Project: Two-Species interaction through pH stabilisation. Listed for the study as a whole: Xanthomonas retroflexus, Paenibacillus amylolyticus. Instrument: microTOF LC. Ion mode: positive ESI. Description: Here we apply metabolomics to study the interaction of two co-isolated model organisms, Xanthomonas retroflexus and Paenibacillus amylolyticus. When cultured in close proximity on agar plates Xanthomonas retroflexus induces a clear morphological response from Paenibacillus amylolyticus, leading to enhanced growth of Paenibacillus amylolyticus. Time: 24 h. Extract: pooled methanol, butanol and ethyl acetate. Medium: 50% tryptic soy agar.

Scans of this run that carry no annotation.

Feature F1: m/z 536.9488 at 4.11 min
{120.0906, 22}
{129.1127, 36}
{136.0856, 24}
{166.0961, 7}
{169.1413, 25}
{195.1181, 8}
{197.1363, 14}
{209.1016, 8}
{213.1281, 11}
{217.1402, 39}
{226.1610, 50}
{227.1609, 7}
{233.1281, 11}
{240.1417, 28}
{241.1255, 9}
{245.1353, 25}
{258.1497, 12}
{263.1451, 100}
{264.1475, 20}
{313.1871, 8}
{326.1709, 18}
{342.1851, 7}
{355.2001, 10}
{361.2184, 10}
{371.1934, 13}
{372.1745, 7}
{376.1784, 7}
{389.2002, 13}

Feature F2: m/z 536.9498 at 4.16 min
{120.0908, 24}
{129.1128, 32}
{136.0854, 15}
{169.1409, 20}
{181.1372, 14}
{195.1186, 11}
{197.1348, 16}
{213.1300, 8}
{217.1409, 28}
{226.1607, 48}
{227.1603, 8}
{240.1410, 28}
{241.1282, 9}
{245.1340, 24}
{258.1519, 12}
{263.1439, 100}
{264.1487, 20}
{274.1611, 6}
{313.1864, 6}
{320.1635, 9}
{326.1728, 14}
{355.2006, 8}
{360.1973, 6}
{371.1938, 14}
{372.1718, 8}
{376.1743, 7}
{389.1961, 16}
{390.1985, 8}

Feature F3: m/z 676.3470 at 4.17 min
{104.0635, 5}
{120.0910, 5}
{129.1127, 6}
{166.0979, 5}
{169.1416, 6}
{181.1041, 11}
{197.1388, 4}
{201.1132, 8}
{209.0994, 7}
{217.1399, 13}
{226.1616, 27}
{227.1664, 4}
{229.1117, 7}
{245.1337, 10}
{263.1441, 100}
{264.1483, 16}
{265.1541, 4}
{326.1732, 10}
{358.1624, 4}
{360.1920, 4}
{371.2122, 4}
{373.2279, 7}
{376.1737, 14}
{377.1751, 4}
{389.2222, 8}
{431.2233, 5}
{489.2352, 5}
{585.3404, 4}

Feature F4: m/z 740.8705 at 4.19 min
{129.1121, 6}
{166.0954, 4}
{167.0914, 5}
{183.1556, 4}
{185.1008, 13}
{197.1357, 3}
{209.1008, 9}
{217.1411, 24}
{218.1426, 4}
{226.1611, 28}
{227.1646, 4}
{233.1025, 18}
{245.1352, 10}
{261.0990, 10}
{263.1451, 100}
{264.1462, 10}
{326.1821, 7}
{351.2026, 4}
{360.1926, 9}
{374.1844, 5}
{389.2177, 6}
{392.1858, 4}
{470.2725, 4}
{489.2389, 4}
{585.3361, 4}
{588.2985, 5}
{633.3294, 4}
{714.3837, 7}

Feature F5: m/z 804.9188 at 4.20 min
{120.0903, 7}
{129.1131, 8}
{166.0945, 5}
{209.0999, 5}
{217.1412, 6}
{226.1600, 15}
{229.1519, 6}
{240.1414, 5}
{245.1329, 11}
{249.1039, 4}
{258.1439, 8}
{263.1433, 100}
{264.1470, 15}
{313.1806, 5}
{326.1722, 12}
{341.1853, 4}
{360.1949, 12}
{361.1994, 4}
{362.1851, 5}
{371.1885, 7}
{374.1790, 5}
{389.1910, 17}
{392.1782, 5}
{588.3107, 6}
{589.2867, 4}
{633.3107, 6}

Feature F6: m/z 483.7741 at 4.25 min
{140.0809, 11}
{169.1414, 59}
{170.1459, 6}
{184.1469, 7}
{185.1004, 7}
{197.1364, 61}
{198.1385, 10}
{263.1443, 100}
{264.1449, 14}
{266.1198, 6}
{268.2064, 6}
{292.1346, 24}
{294.1873, 12}
{296.2021, 86}
{297.2040, 12}
{310.1442, 27}
{311.1469, 6}
{337.1898, 4}
{360.1933, 43}
{361.1948, 7}
{367.2729, 11}
{381.2179, 25}
{382.2193, 5}
{393.2515, 16}
{395.2686, 32}
{396.2684, 9}
{409.2128, 23}
{410.2132, 7}

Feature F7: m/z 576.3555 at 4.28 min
{112.0975, 13}
{127.0970, 21}
{155.0905, 24}
{183.1558, 32}
{211.1524, 19}
{226.1592, 10}
{231.1780, 31}
{240.1622, 10}
{245.1356, 12}
{254.1604, 14}
{263.1449, 10}
{313.6942, 27}
{317.2002, 16}
{328.1998, 11}
{331.1987, 37}
{342.2064, 47}
{342.7091, 22}
{356.2087, 20}
{390.2381, 10}
{390.7363, 95}
{391.2359, 33}
{391.7410, 10}
{404.7298, 100}
{405.2333, 44}
{405.7336, 17}
{410.2524, 23}
{447.2748, 15}
{467.2749, 13}

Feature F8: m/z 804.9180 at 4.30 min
{129.1127, 6}
{166.0966, 6}
{169.1409, 5}
{209.0978, 14}
{215.1260, 8}
{217.1375, 9}
{226.1617, 17}
{240.1414, 11}
{245.1356, 7}
{258.1493, 5}
{263.1438, 100}
{264.1494, 12}
{326.1830, 8}
{360.1969, 6}
{371.1820, 8}
{374.1774, 6}
{389.1909, 8}
{392.1796, 5}
{588.3057, 7}
{633.3151, 5}
{804.9154, 5}

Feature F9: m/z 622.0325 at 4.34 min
{125.9997, 2}
{169.1402, 1}
{186.9684, 1}
{229.9293, 1}
{245.9438, 1}
{269.9470, 2}
{287.9514, 1}
{289.9524, 2}
{290.9319, 2}
{291.9445, 1}
{309.9607, 2}
{329.9625, 1}
{331.9585, 2}
{333.9531, 1}
{351.9638, 2}
{373.9666, 2}
{393.9759, 4}
{413.9810, 3}
{415.9756, 3}
{416.9606, 1}
{455.9873, 4}
{475.9972, 4}
{477.9890, 6}
{478.9921, 1}
{540.0045, 17}
{541.0067, 3}
{558.0186, 6}
{622.0305, 100}

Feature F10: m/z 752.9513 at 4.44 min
{197.1364, 3}
{211.1513, 5}
{263.1447, 56}
{264.1469, 7}
{308.2039, 4}
{360.1951, 100}
{361.1981, 19}
{638.3506, 3}

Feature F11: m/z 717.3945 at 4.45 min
{120.0915, 7}
{169.1415, 22}
{189.0960, 11}
{195.1180, 7}
{197.1355, 9}
{217.1393, 8}
{245.1214, 100}
{246.1246, 15}
{268.2036, 9}
{292.1370, 11}
{296.1998, 9}
{310.1452, 33}
{342.1848, 20}
{355.1663, 7}
{358.2162, 7}
{381.2170, 37}
{382.2181, 9}
{409.2108, 62}
{410.2117, 21}
{427.2730, 9}
{455.2645, 19}
{456.2703, 7}
{472.2899, 7}
{480.2826, 18}
{508.2764, 27}
{555.3267, 6}
{583.3238, 37}
{584.3242, 13}

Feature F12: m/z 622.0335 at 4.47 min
{169.1444, 1}
{204.9793, 1}
{267.9464, 2}
{269.9429, 2}
{287.9475, 1}
{289.9456, 1}
{290.9312, 1}
{309.9614, 1}
{329.9631, 1}
{331.9550, 4}
{333.9546, 1}
{349.9652, 2}
{351.9616, 2}
{352.9479, 1}
{373.9657, 2}
{393.9740, 4}
{413.9760, 3}
{415.9706, 1}
{416.9536, 1}
{455.9852, 5}
{475.9956, 4}
{477.9904, 6}
{478.9910, 1}
{540.0049, 15}
{541.0097, 2}
{558.0143, 4}
{559.0247, 1}
{622.0288, 100}

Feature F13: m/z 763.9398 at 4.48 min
{126.0658, 4}
{183.1565, 5}
{211.1507, 10}
{263.1432, 41}
{264.1469, 8}
{308.2020, 5}
{360.1935, 100}
{361.1975, 20}
{382.1772, 4}
{707.3939, 8}
{707.8940, 7}
{708.4001, 3}

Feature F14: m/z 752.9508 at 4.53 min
{195.1202, 4}
{211.1525, 4}
{263.1448, 62}
{264.1492, 10}
{308.2037, 4}
{360.1949, 100}
{361.1981, 22}
{362.1994, 4}
{638.3497, 5}
{751.4354, 4}

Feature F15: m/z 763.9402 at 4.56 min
{183.1583, 5}
{211.1532, 8}
{263.1439, 49}
{264.1453, 6}
{308.2012, 6}
{360.1943, 100}
{361.1985, 17}
{362.1966, 3}
{382.1773, 3}
{527.8022, 3}
{707.3920, 9}
{707.8978, 6}
{708.3968, 4}

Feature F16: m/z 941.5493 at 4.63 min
{136.0857, 36}
{169.1417, 16}
{181.1047, 26}
{183.1566, 9}
{197.1369, 18}
{211.1520, 15}
{231.1759, 30}
{258.1105, 15}
{264.1389, 8}
{275.1079, 19}
{292.1352, 100}
{293.1347, 19}
{310.2162, 10}
{324.2336, 12}
{326.1758, 7}
{404.1471, 7}
{421.1735, 64}
{422.1763, 19}
{441.3088, 32}
{442.3112, 8}
{518.2281, 7}
{615.8669, 11}
{616.3721, 10}
{617.2935, 10}
{672.4138, 6}
{730.3781, 10}
{730.9524, 13}
{731.4467, 8}

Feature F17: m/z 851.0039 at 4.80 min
{169.1423, 36}
{183.1578, 15}
{197.1360, 12}
{211.1519, 29}
{231.1781, 48}
{310.2139, 7}
{324.2324, 15}
{338.1397, 55}
{339.1429, 10}
{367.2371, 7}
{409.2113, 63}
{410.2159, 11}
{437.2052, 100}
{438.2062, 23}
{441.3086, 30}
{442.3095, 8}
{461.2741, 11}
{496.8092, 6}
{510.8040, 9}
{517.8130, 8}
{550.2872, 29}
{551.2892, 10}
{559.3297, 7}
{607.3080, 11}
{615.8719, 10}
{616.8499, 9}
{630.8442, 7}
{711.3973, 7}

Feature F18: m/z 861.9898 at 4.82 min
{169.1414, 50}
{183.1574, 17}
{197.1352, 15}
{211.1523, 28}
{231.1759, 52}
{232.1815, 7}
{324.2312, 16}
{338.1398, 54}
{339.1410, 7}
{367.2388, 8}
{409.2096, 52}
{410.2161, 17}
{437.2035, 83}
{438.2065, 20}
{441.3083, 26}
{442.3115, 9}
{461.2733, 8}
{500.2882, 13}
{517.8080, 8}
{550.2870, 26}
{551.2906, 9}
{607.3118, 13}
{615.8773, 7}
{616.8452, 10}
{649.8192, 8}
{741.9399, 8}
{742.4434, 10}
{861.9894, 100}

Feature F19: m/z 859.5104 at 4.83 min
{169.1433, 43}
{183.1577, 16}
{197.1348, 16}
{211.1524, 31}
{231.1769, 64}
{241.0871, 11}
{324.2339, 16}
{338.1405, 56}
{339.1389, 13}
{367.2367, 10}
{409.2105, 53}
{410.2119, 15}
{437.2042, 100}
{438.2053, 21}
{441.3102, 36}
{442.3140, 11}
{461.2791, 9}
{461.7701, 9}
{500.2852, 21}
{510.8083, 8}
{517.8141, 10}
{518.3110, 11}
{550.2866, 27}
{607.3074, 10}
{649.8177, 9}
{741.9495, 14}
{755.3972, 8}
{812.4547, 12}

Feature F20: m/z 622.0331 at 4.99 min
{189.0954, 1}
{204.9816, 1}
{267.9472, 1}
{269.9456, 1}
{274.9356, 2}
{287.9501, 2}
{289.9481, 1}
{290.9359, 1}
{309.9632, 1}
{311.9582, 1}
{329.9651, 1}
{331.9574, 3}
{349.9673, 1}
{351.9618, 2}
{391.9772, 1}
{393.9747, 4}
{413.9838, 3}
{415.9743, 2}
{455.9904, 3}
{457.9893, 1}
{475.9925, 5}
{477.9913, 5}
{478.9878, 1}
{494.0035, 1}
{540.0062, 16}
{541.0092, 3}
{558.0173, 6}
{622.0306, 100}

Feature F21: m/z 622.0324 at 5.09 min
{245.9434, 1}
{267.9488, 1}
{269.9421, 1}
{274.9390, 1}
{287.9555, 1}
{288.9386, 1}
{289.9527, 2}
{290.9324, 1}
{309.9561, 1}
{311.9583, 1}
{329.9634, 1}
{331.9538, 3}
{333.9543, 2}
{349.9726, 1}
{351.9677, 1}
{371.9699, 1}
{373.9660, 1}
{393.9726, 4}
{413.9722, 3}
{415.9735, 2}
{455.9896, 4}
{457.9871, 1}
{475.9921, 6}
{477.9903, 5}
{540.0059, 14}
{541.0081, 2}
{558.0141, 4}
{622.0299, 100}

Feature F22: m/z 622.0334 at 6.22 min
{126.0034, 1}
{245.9478, 1}
{267.9409, 2}
{269.9401, 2}
{274.9357, 2}
{289.9482, 2}
{309.9532, 1}
{311.9557, 2}
{329.9556, 1}
{331.9577, 3}
{351.9617, 2}
{352.9502, 1}
{353.9601, 2}
{393.9724, 5}
{395.9673, 1}
{413.9731, 3}
{415.9742, 2}
{455.9889, 4}
{475.9911, 5}
{477.9889, 7}
{540.0048, 17}
{541.0076, 2}
{558.0123, 6}
{562.2570, 1}
{622.0287, 100}

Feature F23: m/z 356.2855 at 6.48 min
{96.0910, 24}
{98.0699, 9}
{124.0883, 6}
{142.0958, 38}
{143.0982, 5}
{310.2797, 100}
{311.2823, 24}
{356.2874, 6}

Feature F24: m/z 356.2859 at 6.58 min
{96.0915, 11}
{142.0947, 28}
{143.0993, 4}
{310.2792, 100}
{311.2815, 23}
{356.2849, 4}

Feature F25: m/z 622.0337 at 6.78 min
{245.9450, 1}
{269.9453, 2}
{274.9404, 2}
{289.9465, 1}
{290.9289, 1}
{311.9566, 1}
{329.9621, 1}
{331.9582, 3}
{333.9603, 1}
{351.9638, 2}
{352.9576, 1}
{354.9425, 1}
{373.9674, 1}
{391.9751, 1}
{393.9743, 6}
{395.9592, 1}
{413.9840, 4}
{415.9690, 3}
{455.9881, 3}
{475.9964, 5}
{477.9882, 6}
{540.0054, 16}
{541.0090, 2}
{558.0167, 5}
{622.0291, 100}

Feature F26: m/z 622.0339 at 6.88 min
{245.9465, 1}
{247.9377, 1}
{267.9477, 1}
{269.9408, 1}
{274.9344, 2}
{287.9534, 2}
{289.9464, 2}
{290.9329, 1}
{329.9633, 1}
{331.9561, 3}
{333.9502, 1}
{349.9637, 1}
{351.9631, 3}
{353.9577, 1}
{373.9718, 1}
{393.9704, 4}
{413.9773, 3}
{415.9686, 2}
{455.9899, 3}
{475.9879, 4}
{477.9890, 6}
{478.9853, 1}
{540.0041, 14}
{541.0075, 1}
{558.0176, 5}
{559.0142, 1}
{622.0298, 100}

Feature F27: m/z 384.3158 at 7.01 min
{124.1235, 9}
{152.1155, 14}
{170.1245, 26}
{198.1206, 13}
{216.1286, 3}
{223.0817, 6}
{284.2642, 3}
{338.3083, 100}
{339.3130, 25}
{340.3150, 3}
{384.3112, 12}

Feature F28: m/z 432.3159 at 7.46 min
{172.1199, 17}
{200.1141, 12}
{218.1245, 51}
{219.1271, 8}
{246.1181, 8}
{264.1284, 4}
{386.3071, 100}
{387.3105, 26}
{388.3147, 3}
{432.3106, 9}

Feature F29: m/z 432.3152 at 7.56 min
{172.1205, 15}
{200.1154, 13}
{218.1246, 54}
{219.1278, 7}
{246.1178, 6}
{264.1306, 5}
{386.3086, 100}
{387.3117, 24}
{388.3128, 3}
{432.3124, 10}

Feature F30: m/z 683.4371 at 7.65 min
{597.3259, 2}
{683.4326, 100}

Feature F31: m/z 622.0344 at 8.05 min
{269.9435, 2}
{289.9464, 2}
{297.2433, 3}
{311.9601, 1}
{331.9580, 3}
{333.9589, 2}
{349.1840, 2}
{351.9669, 3}
{393.9742, 3}
{413.9746, 2}
{415.9791, 3}
{455.9901, 4}
{457.9852, 1}
{475.9919, 5}
{477.9904, 7}
{540.0067, 17}
{541.0062, 3}
{558.0167, 5}
{622.0303, 100}

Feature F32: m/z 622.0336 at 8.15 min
{227.9370, 2}
{245.9441, 1}
{269.9413, 3}
{287.9518, 1}
{289.9499, 2}
{290.9304, 2}
{331.9575, 3}
{351.9618, 2}
{353.9581, 1}
{373.9632, 1}
{393.9718, 4}
{411.9781, 1}
{413.9801, 3}
{415.9738, 2}
{455.9903, 4}
{475.9936, 5}
{477.9906, 5}
{540.0060, 16}
{541.0072, 2}
{558.0193, 5}
{622.0298, 100}

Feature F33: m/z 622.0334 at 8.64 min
{126.0000, 1}
{269.9463, 2}
{287.9538, 2}
{289.9469, 3}
{290.9351, 1}
{309.9525, 2}
{329.9648, 1}
{331.9574, 4}
{333.9541, 2}
{351.9660, 2}
{393.9747, 5}
{413.9731, 2}
{415.9732, 4}
{455.9876, 5}
{457.9872, 2}
{475.9890, 3}
{477.9918, 5}
{540.0038, 17}
{541.0089, 2}
{558.0161, 5}
{622.0288, 100}

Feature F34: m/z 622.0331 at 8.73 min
{126.0011, 2}
{269.9400, 1}
{287.9509, 2}
{289.9505, 2}
{311.9534, 2}
{329.9623, 2}
{331.9583, 4}
{351.9629, 2}
{352.9452, 2}
{353.9592, 1}
{393.9730, 4}
{413.9774, 3}
{415.9683, 3}
{455.9879, 3}
{475.9941, 3}
{477.9893, 7}
{478.9958, 2}
{540.0046, 18}
{541.0068, 2}
{558.0151, 5}
{559.0142, 1}
{602.0198, 1}
{622.0279, 100}

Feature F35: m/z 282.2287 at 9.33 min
{106.0769, 2}
{134.1059, 50}
{135.1103, 7}
{210.1349, 10}
{211.1428, 12}
{212.1459, 3}
{282.2269, 100}

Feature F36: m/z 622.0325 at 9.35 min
{247.9388, 2}
{287.9518, 2}
{289.9511, 3}
{331.9544, 6}
{333.9521, 2}
{351.9659, 2}
{393.9718, 5}
{395.9641, 2}
{413.9786, 3}
{415.9761, 4}
{455.9911, 3}
{475.9966, 5}
{477.9865, 5}
{540.0055, 16}
{541.0029, 2}
{558.0156, 5}
{622.0301, 100}

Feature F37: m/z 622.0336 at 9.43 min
{204.9814, 1}
{267.9480, 1}
{269.9414, 2}
{274.9400, 1}
{287.9532, 1}
{289.9492, 2}
{290.9312, 1}
{309.9559, 1}
{311.9531, 1}
{331.9578, 3}
{333.9550, 1}
{349.9703, 1}
{351.9660, 2}
{352.9528, 1}
{373.9742, 1}
{393.9713, 4}
{395.9663, 1}
{411.9852, 1}
{413.9799, 3}
{415.9756, 4}
{455.9920, 3}
{457.9875, 1}
{475.9929, 3}
{477.9910, 5}
{540.0054, 15}
{541.0089, 2}
{558.0131, 4}
{622.0285, 100}

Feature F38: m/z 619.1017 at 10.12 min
{223.0705, 5}
{225.0549, 7}
{269.9481, 4}
{289.9510, 6}
{301.0667, 3}
{331.9553, 7}
{351.9645, 5}
{361.0300, 7}
{393.9687, 8}
{413.9796, 6}
{415.9733, 9}
{417.0362, 4}
{455.9834, 12}
{475.9919, 6}
{477.0051, 4}
{477.9893, 15}
{540.0012, 28}
{558.0123, 11}
{619.0950, 100}

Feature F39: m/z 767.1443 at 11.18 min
{223.0738, 7}
{225.0542, 6}
{281.0569, 4}
{299.0711, 7}
{300.0652, 5}
{301.0627, 5}
{355.0750, 6}
{357.0728, 7}
{400.9893, 4}
{401.9860, 10}
{402.9876, 13}
{418.9952, 6}
{419.9982, 8}
{420.9923, 12}
{475.0069, 4}
{476.9998, 7}
{489.0516, 5}
{491.0650, 6}
{767.1389, 100}

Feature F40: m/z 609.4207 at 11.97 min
{369.2097, 4}
{441.2354, 4}
{609.4147, 100}

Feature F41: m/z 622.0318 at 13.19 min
{269.9454, 4}
{393.9776, 10}
{413.9850, 4}
{455.9879, 5}
{475.9926, 5}
{477.9890, 5}
{540.0054, 19}
{558.0154, 5}
{622.0314, 100}

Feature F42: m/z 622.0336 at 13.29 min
{229.9287, 1}
{245.9449, 1}
{247.9386, 1}
{269.9493, 1}
{274.9360, 1}
{285.9581, 1}
{287.9516, 2}
{289.9481, 2}
{290.9324, 1}
{292.9259, 1}
{309.9649, 1}
{329.9703, 2}
{331.9561, 3}
{351.9628, 2}
{352.9478, 1}
{373.9631, 1}
{393.9746, 6}
{413.9746, 4}
{415.9700, 2}
{455.9898, 4}
{457.9860, 1}
{475.9942, 5}
{477.9892, 5}
{540.0060, 16}
{541.0037, 2}
{558.0146, 5}
{559.0254, 1}
{622.0288, 100}
